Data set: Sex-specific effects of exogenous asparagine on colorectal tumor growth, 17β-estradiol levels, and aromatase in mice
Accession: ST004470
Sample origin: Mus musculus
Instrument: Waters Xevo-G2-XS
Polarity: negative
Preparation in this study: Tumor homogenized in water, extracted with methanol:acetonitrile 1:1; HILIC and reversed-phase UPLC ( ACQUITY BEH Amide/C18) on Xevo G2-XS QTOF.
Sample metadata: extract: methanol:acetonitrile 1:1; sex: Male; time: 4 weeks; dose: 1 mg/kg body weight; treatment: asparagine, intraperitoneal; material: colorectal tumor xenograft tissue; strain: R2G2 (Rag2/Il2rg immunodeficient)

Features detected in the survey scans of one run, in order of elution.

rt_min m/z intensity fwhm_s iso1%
0.51 1021.634 5.5e3 1 69
0.51 548.073 4.8e3 1 31
0.51 993.603 3.1e3 1 60
0.51 545.049 3.0e3 3 -
0.51 285.224 2.8e3 2 -
0.51 239.063 2.7e3 1 -
0.51 317.289 2.5e3 2 -
0.51 593.305 2.3e3 3 -
0.51 697.552 2.2e3 2 -
0.51 785.471 2.2e3 1 -
0.51 692.562 2.2e3 2 -
0.51 357.323 1.9e3 1 -
0.51 256.238 1.8e3 2 -
0.51 1036.654 1.6e3 1 -
0.51 728.570 1.4e3 3 -
0.51 573.339 1.2e3 1 -
0.51 621.059 1.1e3 2 -
0.51 595.471 7.7e2 1 -
0.51 610.482 1.7e3 3 -
0.51 204.975 1.6e3 3 -
0.51 163.114 1.6e3 2 -
0.51 780.416 1.4e3 1 -
0.51 423.334 1.4e3 2 -
0.51 629.501 1.2e3 2 -
0.52 165.041 4.8e3 2 -
0.52 84.951 1.1e3 2 -
0.53 623.488 2.6e3 2 -
0.53 82.954 1.9e3 4 -
0.53 961.754 1.1e3 4 -
0.53 676.518 5.4e3 1 -
0.53 257.100 4.8e3 2 -
0.53 381.227 4.6e3 2 -
0.53 701.533 3.8e3 2 48
0.53 320.233 3.1e3 3 -
0.53 491.274 2.2e3 1 -
0.53 404.063 2.1e3 1 -
0.53 696.310 2.1e3 2 -
0.53 112.985 2.1e3 6 -
0.53 734.399 2.0e3 4 -
0.53 727.546 1.9e3 3 -
0.53 311.034 1.9e3 3 -
0.53 727.434 1.8e3 2 -
0.53 91.020 1.8e3 2 -
0.53 189.129 1.7e3 2 -
0.53 728.552 1.5e3 3 -
0.53 220.023 1.5e3 1 -
0.53 363.215 1.5e3 2 -
0.53 628.525 1.4e3 2 -
0.53 445.166 1.3e3 1 -
0.53 940.761 1.3e3 2 -
0.54 263.163 4.1e3 3 -
0.54 251.163 3.6e3 2 -
0.54 336.215 3.3e3 2 -
0.54 220.175 3.0e3 2 -
0.54 237.110 2.9e3 3 -
0.54 278.070 2.4e3 4 -
0.54 208.095 1.9e3 1 -
0.54 376.054 1.8e3 2 -
0.54 265.250 6.6e3 1 -
0.54 704.615 6.6e3 3 51
0.54 181.158 4.7e3 3 -
0.54 194.081 4.5e3 2 -
0.54 618.581 3.9e3 3 46
0.54 497.328 2.1e3 3 -
0.54 124.990 2.0e3 3 -
0.54 275.165 1.9e3 3 -
0.54 299.024 1.8e3 1 -
0.54 333.246 1.6e3 3 -
0.54 151.111 1.5e3 1 -
0.54 96.958 1.4e3 4 -
0.54 395.241 1.3e3 2 -
0.54 559.979 1.1e3 1 -
0.55 420.249 6.4e3 3 32
0.55 163.039 4.8e3 3 -
0.55 612.553 3.2e3 3 -
0.55 610.540 3.0e3 2 -
0.55 566.547 2.6e3 3 -
0.55 529.279 2.3e3 2 -
0.55 429.317 2.2e3 2 -
0.55 232.040 2.2e3 2 -
0.55 543.292 1.9e3 2 -
0.55 434.262 1.9e3 2 -
0.55 1033.741 1.7e3 4 -
0.55 273.134 1.6e3 3 -
0.55 479.371 1.6e3 2 -
0.55 530.250 1.4e3 2 -
0.55 183.137 1.4e3 3 -
0.55 718.630 1.0e3 2 -
0.55 734.652 9.5e2 2 -
0.55 666.599 6.8e3 2 -
0.55 209.152 5.2e3 3 -
0.55 246.146 5.0e3 3 -
0.55 269.136 3.6e3 3 -
0.55 425.286 3.5e3 2 -
0.55 427.304 3.1e3 2 -
0.55 248.042 2.5e3 3 -
0.55 592.563 2.4e3 3 -
0.55 590.547 2.2e3 2 -
0.55 574.486 2.1e3 3 -
0.55 443.334 2.1e3 2 -
